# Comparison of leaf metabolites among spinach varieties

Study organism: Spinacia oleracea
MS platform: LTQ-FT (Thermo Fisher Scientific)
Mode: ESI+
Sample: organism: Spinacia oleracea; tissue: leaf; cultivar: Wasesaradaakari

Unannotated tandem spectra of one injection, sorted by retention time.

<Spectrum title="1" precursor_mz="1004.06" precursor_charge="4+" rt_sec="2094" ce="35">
<Mz>314.36 518.57 636.33 644.06 645.01 662.61 672.49 680.25 744.63 816.62 824.43 842.18 872.37 883.46 943.86 949.12 1064.56 1091.69 1128.35 1133.14 1170.98 1405.43</Mz>
<height>0.13 0.24 1.00 0.29 0.25 0.26 0.13 0.20 0.27 0.19 0.43 0.30 0.31 0.29 0.64 0.59 0.46 0.30 0.49 0.44 0.26 0.57</height>
</Spectrum>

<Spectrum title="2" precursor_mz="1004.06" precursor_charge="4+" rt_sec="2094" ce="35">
<Mz>604.49 673.67 711.23 758.59 841.26 858.56 923.58 927.41 930.58 942.36 957.50 985.60 1342.81</Mz>
<height>0.92 0.24 0.32 0.31 0.09 0.47 0.41 1.00 0.45 0.74 0.40 0.34 0.75</height>
</Spectrum>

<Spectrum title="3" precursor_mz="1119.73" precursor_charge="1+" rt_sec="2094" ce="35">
<Mz>453.38 632.20 809.91 812.12 870.45 877.60 938.13 939.38 946.94 957.66 990.50 1008.71 1101.47</Mz>
<height>0.18 0.13 0.11 0.19 0.08 0.40 0.09 0.16 0.29 0.49 1.00 0.15 0.10</height>
</Spectrum>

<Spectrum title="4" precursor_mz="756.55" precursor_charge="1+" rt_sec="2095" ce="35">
<Mz>245.21 478.57 496.27 500.35 573.60 599.71 601.56 616.38 644.57 724.99 730.80</Mz>
<height>0.07 0.70 1.00 0.30 0.44 0.31 0.13 0.33 0.32 0.34 0.39</height>
</Spectrum>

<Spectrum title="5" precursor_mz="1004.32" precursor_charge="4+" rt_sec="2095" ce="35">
<Mz>431.31 652.21 680.21 690.75 696.46 761.32 842.31 1170.56 1345.49</Mz>
<height>0.11 0.17 0.46 0.51 0.12 0.28 0.18 0.08 1.00</height>
</Spectrum>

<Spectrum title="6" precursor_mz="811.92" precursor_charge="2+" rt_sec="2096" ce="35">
<Mz>308.24 666.21 666.95 672.03 680.16 680.91 722.71 723.44 729.02 736.64 737.43 788.79 789.50 794.13 995.45 1066.55 1067.45 1164.52 1165.57 1166.53 1222.48 1223.55</Mz>
<height>0.03 0.08 0.12 0.03 0.27 0.47 0.03 0.12 0.04 0.29 1.00 0.15 0.06 0.07 0.03 0.07 0.06 0.06 0.13 0.14 0.04 0.06</height>
</Spectrum>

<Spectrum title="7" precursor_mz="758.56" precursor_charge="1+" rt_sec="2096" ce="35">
<Mz>341.47 397.09 411.87 498.06 501.42 502.76 538.59 553.29 573.47 575.50 595.97 599.13 610.28 635.49 657.44 660.44 677.97 698.35 702.45 712.03 715.71 740.02</Mz>
<height>0.50 0.23 0.10 0.49 0.16 0.22 0.13 0.24 1.00 0.27 0.43 0.36 0.49 0.15 0.24 0.41 0.20 0.74 0.20 0.23 0.52 0.43</height>
</Spectrum>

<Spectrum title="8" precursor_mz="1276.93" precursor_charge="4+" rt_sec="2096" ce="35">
<Mz>934.40 1129.41 1248.82 1404.34 1487.47 1534.57</Mz>
<height>0.27 0.17 0.16 1.00 0.75 0.12</height>
</Spectrum>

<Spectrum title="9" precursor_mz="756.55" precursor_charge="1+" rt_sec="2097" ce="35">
<Mz>284.44 329.51 358.10 396.16 419.77 437.32 476.33 478.47 496.37 500.25 518.12 571.46 573.05 594.50 600.49 601.29 611.46 697.17 709.07 709.82 737.89 738.76</Mz>
<height>0.07 0.26 0.07 0.15 0.10 0.13 0.28 0.62 1.00 0.96 0.49 0.07 0.06 0.11 0.95 0.05 0.61 0.07 0.21 0.52 0.08 0.07</height>
</Spectrum>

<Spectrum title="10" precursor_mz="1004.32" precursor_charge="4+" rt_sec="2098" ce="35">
<Mz>357.34 376.33 448.26 585.02 682.40 709.53 711.54 737.41 783.17 829.09 842.51 850.44 866.31 912.29 929.94 1105.68 1112.94 1132.49 1141.95 1161.66 1218.52 1277.21</Mz>
<height>0.30 0.29 0.15 0.42 0.21 0.23 0.49 0.16 0.19 0.19 0.38 0.29 0.63 0.38 1.00 0.73 0.32 0.33 0.65 0.52 0.29 0.19</height>
</Spectrum>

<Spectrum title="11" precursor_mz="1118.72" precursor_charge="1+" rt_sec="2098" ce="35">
<Mz>372.32 614.49 637.63 715.93 745.42 810.60 812.28 937.59 1005.59 1105.14</Mz>
<height>0.24 0.09 0.28 0.26 0.30 0.40 0.56 0.48 0.43 1.00</height>
</Spectrum>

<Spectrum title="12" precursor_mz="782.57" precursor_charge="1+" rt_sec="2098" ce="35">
<Mz>348.53 357.85 428.62 467.18 502.56 518.65 522.29 528.27 553.24 577.13 620.31 641.63 643.45 663.41 684.68 693.67 698.83 723.77 736.13 754.31 760.52 764.15</Mz>
<height>0.10 0.10 0.11 0.22 0.09 0.19 0.25 0.18 0.22 0.13 0.28 0.15 0.15 0.10 0.08 0.07 0.17 1.00 0.24 0.08 0.18 0.14</height>
</Spectrum>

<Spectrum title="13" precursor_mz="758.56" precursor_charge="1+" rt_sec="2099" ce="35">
<Mz>334.98 347.21 422.02 452.99 479.68 496.15 497.35 500.32 512.38 533.19 573.44 586.57 611.29 617.34 626.01 640.96 691.41 695.98 712.29 715.33 720.91 743.21</Mz>
<height>0.33 0.59 0.40 0.37 0.65 0.72 0.37 0.36 0.52 0.40 0.69 0.82 0.67 1.00 0.62 0.30 0.28 0.30 0.72 0.47 0.91 0.28</height>
</Spectrum>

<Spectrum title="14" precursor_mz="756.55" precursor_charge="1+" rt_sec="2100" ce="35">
<Mz>478.51 496.57 500.26 573.73 600.57 601.25 609.42 628.16 721.38 737.28 737.95</Mz>
<height>1.00 0.76 0.78 0.15 0.26 0.07 0.05 0.34 0.04 0.22 0.51</height>
</Spectrum>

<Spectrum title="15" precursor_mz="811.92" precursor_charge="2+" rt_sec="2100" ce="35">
<Mz>666.77 667.56 680.56 681.48 722.58 723.38 723.99 728.51 736.84 737.50 788.90 793.91 802.45 1065.40 1066.60 1067.50 1164.56 1165.60 1166.47 1167.54 1222.61 1223.58</Mz>
<height>0.15 0.05 0.79 0.13 0.05 0.15 0.04 0.12 0.66 1.00 0.31 0.20 0.05 0.05 0.06 0.06 0.05 0.13 0.18 0.05 0.07 0.07</height>
</Spectrum>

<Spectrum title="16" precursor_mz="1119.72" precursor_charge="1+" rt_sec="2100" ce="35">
<Mz>566.60 614.41 621.47 630.76 795.23 939.15 939.76 956.44 957.43 972.24 1083.25 1101.36</Mz>
<height>0.80 0.80 0.25 0.45 0.42 1.00 0.89 0.21 0.79 0.95 0.32 0.99</height>
</Spectrum>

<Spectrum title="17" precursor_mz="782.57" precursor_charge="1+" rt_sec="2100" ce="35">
<Mz>323.26 348.12 408.23 500.60 502.42 518.19 520.23 554.85 561.55 583.46 590.36 599.32 602.06 608.98 641.46 681.29 697.74 703.72 704.41 727.70 736.51 765.58</Mz>
<height>0.62 0.49 0.31 0.44 0.76 0.48 0.86 0.56 0.69 0.41 0.31 0.32 0.39 0.69 0.45 0.43 0.43 0.61 0.35 0.76 0.55 1.00</height>
</Spectrum>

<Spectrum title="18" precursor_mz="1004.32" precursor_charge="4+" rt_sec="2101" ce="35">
<Mz>642.31 673.46 806.53 842.14 876.94 930.91 936.81 959.67 1261.83 1348.64</Mz>
<height>0.13 1.00 0.57 0.06 0.09 0.42 0.30 0.50 0.43 0.38</height>
</Spectrum>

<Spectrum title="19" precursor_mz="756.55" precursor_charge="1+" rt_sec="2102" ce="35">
<Mz>477.03 478.34 496.17 500.43 518.22 521.23 573.38 594.44 600.32 601.04 601.78 609.34 613.62 685.29 710.83 733.66 738.33</Mz>
<height>0.05 0.28 0.79 0.98 0.22 0.03 0.13 0.11 1.00 0.05 0.05 0.06 0.17 0.06 0.23 0.05 0.08</height>
</Spectrum>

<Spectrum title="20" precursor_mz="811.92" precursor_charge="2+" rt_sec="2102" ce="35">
<Mz>666.04 666.77 680.29 680.99 722.80 723.53 728.28 736.63 737.43 788.80 789.44 794.09 995.46 1065.56 1066.55 1067.47 1164.66 1165.53 1166.54 1167.67 1222.36 1223.50</Mz>
<height>0.03 0.12 0.34 0.41 0.08 0.10 0.06 0.37 1.00 0.16 0.06 0.15 0.04 0.02 0.04 0.05 0.05 0.12 0.15 0.03 0.04 0.07</height>
</Spectrum>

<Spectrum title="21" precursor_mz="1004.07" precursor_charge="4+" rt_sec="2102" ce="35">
<Mz>408.34 424.10 431.87 523.49 703.40 758.41 841.60 937.12 945.48 976.10 981.47 1263.25 1331.34 1387.85</Mz>
<height>0.50 0.16 0.09 0.29 0.49 0.43 0.16 0.11 0.49 0.14 0.26 1.00 0.14 0.49</height>
</Spectrum>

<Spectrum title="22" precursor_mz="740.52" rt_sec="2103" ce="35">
<Mz>599.40</Mz>
<height>1.00</height>
</Spectrum>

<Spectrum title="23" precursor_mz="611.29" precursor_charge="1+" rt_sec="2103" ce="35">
<Mz>195.18 196.09 236.36 237.32 365.19 366.25 367.25 368.15 369.16 370.16 397.26 398.34 399.34 436.28 437.17 438.09 448.26 449.22 450.22 578.49 579.23 593.21</Mz>
<height>0.11 0.11 0.05 0.06 0.09 0.11 0.12 0.05 0.07 0.07 0.41 0.76 0.76 0.07 0.08 0.12 0.15 0.71 1.00 0.07 0.41 0.06</height>
</Spectrum>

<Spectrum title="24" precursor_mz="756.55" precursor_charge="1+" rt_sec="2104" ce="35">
<Mz>265.11 309.40 478.41 491.55 496.33 500.28 534.21 573.38 577.54 600.37 601.08 710.40</Mz>
<height>0.06 0.10 0.27 0.07 0.53 1.00 0.07 0.04 0.07 0.63 0.13 0.59</height>
</Spectrum>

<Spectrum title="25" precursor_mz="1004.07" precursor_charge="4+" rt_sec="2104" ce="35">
<Mz>625.24 680.87 801.99 893.47 945.14 984.52 987.83 1142.61 1460.74</Mz>
<height>0.21 0.31 0.43 0.44 1.00 0.17 0.15 0.08 0.49</height>
</Spectrum>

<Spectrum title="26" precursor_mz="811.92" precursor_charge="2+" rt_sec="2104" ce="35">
<Mz>666.00 666.92 679.92 680.71 681.42 722.57 723.38 728.58 736.78 737.52 788.91 793.71 794.43 1065.48 1066.48 1067.50 1164.62 1165.61 1166.56 1167.50 1222.65 1223.58</Mz>
<height>0.09 0.13 0.19 0.60 0.09 0.06 0.17 0.09 0.70 1.00 0.35 0.05 0.11 0.05 0.07 0.08 0.07 0.15 0.17 0.03 0.05 0.07</height>
</Spectrum>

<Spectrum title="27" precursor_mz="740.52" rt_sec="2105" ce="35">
<Mz>599.40</Mz>
<height>1.00</height>
</Spectrum>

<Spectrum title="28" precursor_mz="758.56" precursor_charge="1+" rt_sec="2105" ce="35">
<Mz>469.35 476.60 478.27 497.31 500.43 501.23 553.66 566.28 573.16 583.12 586.69 602.71 603.55 618.20 698.50 712.41 714.07 715.38 721.78 738.38 740.07 741.55</Mz>
<height>0.16 0.31 1.00 0.34 0.36 0.43 0.83 0.17 0.27 0.13 0.16 0.14 0.13 0.41 0.17 0.79 0.13 0.68 0.17 0.71 0.59 0.30</height>
</Spectrum>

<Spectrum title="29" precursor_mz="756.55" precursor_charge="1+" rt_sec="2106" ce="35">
<Mz>330.15 397.50 476.16 478.43 496.25 500.26 505.48 518.42 534.31 571.70 600.63 601.45 608.36 615.39 632.66 710.34 726.15</Mz>
<height>0.06 0.06 0.32 0.20 1.00 0.99 0.15 0.12 0.27 0.16 0.37 0.09 0.13 0.07 0.20 0.21 0.26</height>
</Spectrum>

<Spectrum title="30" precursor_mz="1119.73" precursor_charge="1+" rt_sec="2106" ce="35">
<Mz>465.98 484.87 536.25 668.18 674.26 753.26 777.17 810.44 854.45 893.25 938.64 957.73</Mz>
<height>0.39 0.20 0.18 0.18 0.24 0.21 1.00 0.39 0.19 0.30 0.83 0.35</height>
</Spectrum>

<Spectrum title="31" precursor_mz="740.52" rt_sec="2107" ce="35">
<Mz>599.40</Mz>
<height>1.00</height>
</Spectrum>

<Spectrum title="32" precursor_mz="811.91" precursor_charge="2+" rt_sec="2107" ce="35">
<Mz>666.16 666.93 680.14 680.97 722.72 723.51 728.36 728.99 736.66 737.42 788.79 789.44 793.60 794.22 995.41 1066.45 1067.32 1164.58 1165.54 1166.57 1222.52 1223.52</Mz>
<height>0.08 0.11 0.22 0.44 0.06 0.11 0.03 0.04 0.26 1.00 0.18 0.06 0.05 0.10 0.03 0.05 0.05 0.06 0.09 0.13 0.05 0.05</height>
</Spectrum>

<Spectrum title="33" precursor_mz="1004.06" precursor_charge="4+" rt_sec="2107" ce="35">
<Mz>841.73</Mz>
<height>1.00</height>
</Spectrum>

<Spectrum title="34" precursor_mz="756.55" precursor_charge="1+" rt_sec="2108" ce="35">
<Mz>306.34 379.10 421.72 477.21 478.36 496.21 496.86 500.52 517.91 570.34 574.32 601.25 613.16 658.88 669.59 710.32 724.08</Mz>
<height>0.20 0.26 0.15 0.40 0.40 1.00 0.19 0.39 0.40 0.31 0.41 0.18 0.46 0.82 0.55 0.40 0.16</height>
</Spectrum>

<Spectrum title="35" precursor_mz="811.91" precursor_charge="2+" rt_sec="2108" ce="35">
<Mz>666.80 672.07 679.81 680.67 681.39 722.66 723.56 728.20 736.80 737.52 788.95 793.97 794.69 996.36 1066.52 1067.50 1164.49 1165.58 1166.53 1167.54 1222.58 1223.44</Mz>
<height>0.19 0.04 0.09 0.59 0.12 0.06 0.14 0.04 0.56 1.00 0.31 0.09 0.06 0.04 0.06 0.07 0.06 0.17 0.14 0.04 0.04 0.07</height>
</Spectrum>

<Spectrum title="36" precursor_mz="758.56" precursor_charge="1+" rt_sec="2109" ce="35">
<Mz>368.82 428.76 437.10 441.83 498.63 501.47 502.96 553.75 573.51 596.09 622.57 637.07 653.30 655.35 668.68 674.58 682.20 702.48 712.48 714.24 715.41 740.30</Mz>
<height>0.21 0.44 0.92 0.28 0.33 0.41 0.62 0.85 0.95 0.26 1.00 0.28 0.53 0.62 0.32 0.22 0.80 0.50 0.62 0.42 0.65 0.52</height>
</Spectrum>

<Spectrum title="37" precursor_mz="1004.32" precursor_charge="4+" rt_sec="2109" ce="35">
<Mz>636.49 650.16 656.85 730.70 857.48 870.70 871.94 1114.36 1944.65</Mz>
<height>0.11 0.59 0.36 0.19 0.13 1.00 0.26 0.18 0.07</height>
</Spectrum>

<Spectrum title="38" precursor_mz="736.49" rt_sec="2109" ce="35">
<Mz>595.37 595.99 718.16</Mz>
<height>1.00 0.02 0.01</height>
</Spectrum>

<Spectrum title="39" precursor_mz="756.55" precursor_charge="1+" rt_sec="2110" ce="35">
<Mz>313.69 448.35 476.63 478.61 496.44 500.19 518.25 520.35 573.30 601.72 609.27 640.59 689.67 710.13 712.02 747.48</Mz>
<height>0.20 0.48 0.14 0.13 0.54 0.91 0.22 0.10 1.00 0.09 0.08 0.68 0.35 0.06 0.55 0.58</height>
</Spectrum>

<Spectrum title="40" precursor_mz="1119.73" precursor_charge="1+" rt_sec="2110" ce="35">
<Mz>654.15 733.49 734.40 759.59 828.13 956.62 957.48 1059.66 1091.38 1101.50</Mz>
<height>0.33 0.56 0.51 0.25 0.31 0.54 0.81 1.00 0.28 0.53</height>
</Spectrum>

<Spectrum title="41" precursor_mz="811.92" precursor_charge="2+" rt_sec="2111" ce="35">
<Mz>666.72 667.46 680.17 680.93 722.65 723.56 729.03 736.74 737.48 788.81 789.46 793.68 794.46 995.44 1065.43 1066.51 1067.47 1164.64 1165.60 1166.60 1222.53 1223.54</Mz>
<height>0.14 0.03 0.26 0.45 0.05 0.15 0.03 0.53 1.00 0.22 0.07 0.04 0.10 0.03 0.04 0.07 0.04 0.07 0.13 0.13 0.06 0.09</height>
</Spectrum>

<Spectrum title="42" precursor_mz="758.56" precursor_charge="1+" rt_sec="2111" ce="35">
<Mz>335.41 337.66 353.85 354.85 357.50 429.17 451.96 455.21 469.33 481.00 491.32 497.55 501.19 502.27 506.63 554.00 573.45 617.62 637.25 641.25 682.46 740.17</Mz>
<height>0.25 0.31 0.16 0.14 0.29 0.17 0.28 0.12 0.42 0.22 0.36 0.86 0.52 0.15 0.69 0.51 1.00 0.35 0.21 0.23 0.75 0.43</height>
</Spectrum>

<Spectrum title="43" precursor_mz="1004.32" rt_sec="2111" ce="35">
<Mz>317.31 610.10 749.73 842.41</Mz>
<height>0.67 0.28 1.00 0.52</height>
</Spectrum>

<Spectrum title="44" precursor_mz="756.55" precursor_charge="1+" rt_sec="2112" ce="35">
<Mz>405.32 441.42 457.86 478.47 496.30 500.35 503.34 517.85 518.50 573.19 600.23 601.62 614.95 710.13 715.12 737.13 738.03 738.69</Mz>
<height>0.03 0.04 0.06 0.21 0.19 1.00 0.07 0.11 0.07 0.03 0.31 0.02 0.03 0.08 0.02 0.02 0.03 0.09</height>
</Spectrum>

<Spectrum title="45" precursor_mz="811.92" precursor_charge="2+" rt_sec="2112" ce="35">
<Mz>666.56 679.95 680.66 681.35 723.17 723.92 728.56 736.69 737.45 789.01 793.71 794.39 802.55 995.52 1066.56 1067.51 1164.49 1165.53 1166.47 1167.54 1222.60 1223.53</Mz>
<height>0.16 0.15 0.44 0.10 0.10 0.05 0.05 0.25 1.00 0.25 0.07 0.11 0.04 0.04 0.04 0.06 0.06 0.11 0.16 0.05 0.04 0.08</height>
</Spectrum>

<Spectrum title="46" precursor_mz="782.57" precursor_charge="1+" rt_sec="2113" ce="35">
<Mz>239.73 295.25 359.04 442.11 456.16 478.30 500.41 501.24 504.46 520.53 549.51 552.83 593.12 621.00 641.12 693.16 708.50 735.91 736.61 738.14 754.16 760.70</Mz>
<height>0.28 0.59 0.18 0.44 0.26 0.19 0.81 0.19 1.00 0.62 0.21 0.31 0.17 0.30 0.35 0.88 0.89 0.45 0.21 0.47 0.19 0.74</height>
</Spectrum>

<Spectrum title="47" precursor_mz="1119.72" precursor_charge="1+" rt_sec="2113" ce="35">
<Mz>483.35 681.38 692.38 706.00 752.31 812.49 881.84 939.68 957.12 1021.13</Mz>
<height>0.43 0.29 0.25 0.67 0.11 0.26 1.00 0.66 0.75 0.97</height>
</Spectrum>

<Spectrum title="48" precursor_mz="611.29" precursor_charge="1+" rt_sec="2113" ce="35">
<Mz>195.11 196.13 236.15 237.22 365.17 366.20 367.19 368.11 369.24 370.31 397.20 398.23 399.23 436.18 437.15 438.17 448.26 449.19 450.28 579.30 593.21 594.17</Mz>
<height>0.20 0.12 0.05 0.08 0.09 0.11 0.15 0.06 0.08 0.11 0.47 0.78 0.83 0.05 0.10 0.13 0.25 0.79 1.00 0.42 0.04 0.05</height>
</Spectrum>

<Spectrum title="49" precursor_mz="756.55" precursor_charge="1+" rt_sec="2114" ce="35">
<Mz>329.16 369.32 478.27 496.45 500.32 510.02 518.33 573.72 609.07 622.44</Mz>
<height>0.08 0.12 0.90 0.58 1.00 0.58 0.57 0.29 0.06 0.21</height>
</Spectrum>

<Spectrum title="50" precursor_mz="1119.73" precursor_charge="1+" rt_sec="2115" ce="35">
<Mz>734.60 795.34 829.81 838.71 875.00 881.76 884.45 938.15 952.73 957.32 1013.83 1025.91 1101.39</Mz>
<height>0.25 1.00 0.26 0.13 0.70 0.21 0.09 0.24 0.25 0.66 0.24 0.31 0.19</height>
</Spectrum>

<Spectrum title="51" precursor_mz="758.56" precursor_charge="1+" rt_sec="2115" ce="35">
<Mz>308.12 321.73 365.17 374.98 409.46 420.40 424.56 497.30 501.36 502.38 507.37 573.39 596.43 617.41 630.31 644.07 660.83 695.40 712.22 714.20 715.53 740.10</Mz>
<height>0.17 0.08 0.16 0.14 0.09 0.09 0.33 0.08 0.41 0.08 0.08 1.00 0.20 0.09 0.22 0.13 0.31 0.12 0.22 0.15 0.21 0.09</height>
</Spectrum>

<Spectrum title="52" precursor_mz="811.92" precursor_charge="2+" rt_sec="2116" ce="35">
<Mz>666.21 666.99 680.15 680.95 723.23 724.00 728.64 736.66 737.35 738.06 788.86 794.15 996.50 1065.48 1066.40 1067.47 1164.48 1165.50 1166.54 1167.58 1222.56 1223.51</Mz>
<height>0.06 0.14 0.28 0.63 0.21 0.05 0.10 0.38 1.00 0.22 0.21 0.10 0.05 0.05 0.08 0.08 0.06 0.15 0.15 0.05 0.07 0.08</height>
</Spectrum>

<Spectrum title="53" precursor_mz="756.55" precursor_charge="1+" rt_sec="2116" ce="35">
<Mz>215.05 265.34 314.15 478.37 491.56 496.25 500.22 500.82 501.55 518.05 552.12 573.43 600.67 601.70 618.60 697.71 738.54</Mz>
<height>0.08 0.14 0.23 0.35 0.04 0.72 1.00 0.36 0.22 0.11 0.08 0.08 0.33 0.06 0.35 0.10 0.22</height>
</Spectrum>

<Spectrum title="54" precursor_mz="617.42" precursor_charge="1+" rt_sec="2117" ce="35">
<Mz>197.13 203.25 207.12 221.21 223.32 225.17 233.25 273.12 287.20 299.23 364.37 373.32 391.40 415.34 459.43 507.36 511.37 525.34 543.26 563.27 581.44 599.39</Mz>
<height>0.03 0.03 0.02 0.11 0.02 0.04 0.03 0.02 0.02 0.03 0.03 0.03 0.03 0.02 0.02 0.04 0.03 1.00 0.03 0.03 0.07 0.23</height>
</Spectrum>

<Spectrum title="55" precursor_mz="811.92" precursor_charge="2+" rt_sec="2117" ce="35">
<Mz>666.18 666.91 680.15 680.93 722.78 723.49 728.42 736.84 737.50 788.76 789.49 794.16 995.50 996.38 1066.46 1067.44 1164.51 1165.52 1166.55 1167.46 1222.53 1223.61</Mz>
<height>0.08 0.14 0.24 0.54 0.05 0.15 0.09 0.51 1.00 0.20 0.06 0.15 0.04 0.03 0.07 0.06 0.06 0.14 0.16 0.05 0.06 0.08</height>
</Spectrum>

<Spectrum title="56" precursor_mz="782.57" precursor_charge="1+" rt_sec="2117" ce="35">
<Mz>291.52 421.05 441.28 500.42 502.32 503.30 504.31 509.18 518.34 522.80 553.74 577.40 609.28 623.49 641.34 672.09 699.15 704.21 708.01 735.93 736.60 762.14</Mz>
<height>0.14 0.15 0.31 0.15 0.41 0.16 0.12 0.12 0.15 0.24 0.85 0.26 0.10 0.15 0.11 0.14 0.43 0.18 0.32 1.00 0.41 0.27</height>
</Spectrum>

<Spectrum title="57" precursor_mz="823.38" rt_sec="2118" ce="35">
<Mz>344.32 397.11 548.92 550.49 553.59 554.43 583.23 605.32 643.34 669.87 676.29 682.76 689.15 690.87 736.22 739.52 747.21 777.57 782.12 790.88 796.45 810.60</Mz>
<height>0.02 0.05 0.07 0.02 1.00 0.22 0.08 0.02 0.06 0.04 0.04 0.03 0.03 0.08 0.03 0.10 0.03 0.04 0.03 0.02 0.03 0.15</height>
</Spectrum>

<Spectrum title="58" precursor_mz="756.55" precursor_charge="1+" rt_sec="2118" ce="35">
<Mz>441.22 478.25 492.50 496.21 500.34 573.56 598.62 600.30 601.60 609.27 627.39 640.51 692.75 710.06 738.52</Mz>
<height>0.07 0.35 0.21 1.00 0.81 0.14 0.18 0.25 0.16 0.07 0.19 0.08 0.04 0.17 0.12</height>
</Spectrum>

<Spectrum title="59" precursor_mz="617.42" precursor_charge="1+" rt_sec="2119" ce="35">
<Mz>181.29 207.08 209.31 221.27 223.24 225.21 233.16 247.30 274.93 299.35 364.25 373.13 391.21 413.39 415.22 431.20 459.44 507.15 511.20 525.32 581.36 599.35</Mz>
<height>0.02 0.04 0.03 0.12 0.02 0.04 0.06 0.02 0.02 0.03 0.04 0.02 0.03 0.02 0.02 0.02 0.02 0.03 0.02 1.00 0.11 0.29</height>
</Spectrum>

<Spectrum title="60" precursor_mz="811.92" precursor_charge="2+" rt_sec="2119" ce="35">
<Mz>666.17 666.91 679.94 680.70 681.47 723.26 728.52 736.65 737.49 738.50 788.89 794.12 794.86 1065.69 1066.65 1067.57 1164.48 1165.44 1166.58 1167.65 1222.50 1223.58</Mz>
<height>0.07 0.14 0.15 0.52 0.12 0.16 0.07 0.37 1.00 0.03 0.26 0.16 0.03 0.04 0.06 0.05 0.05 0.09 0.18 0.04 0.04 0.07</height>
</Spectrum>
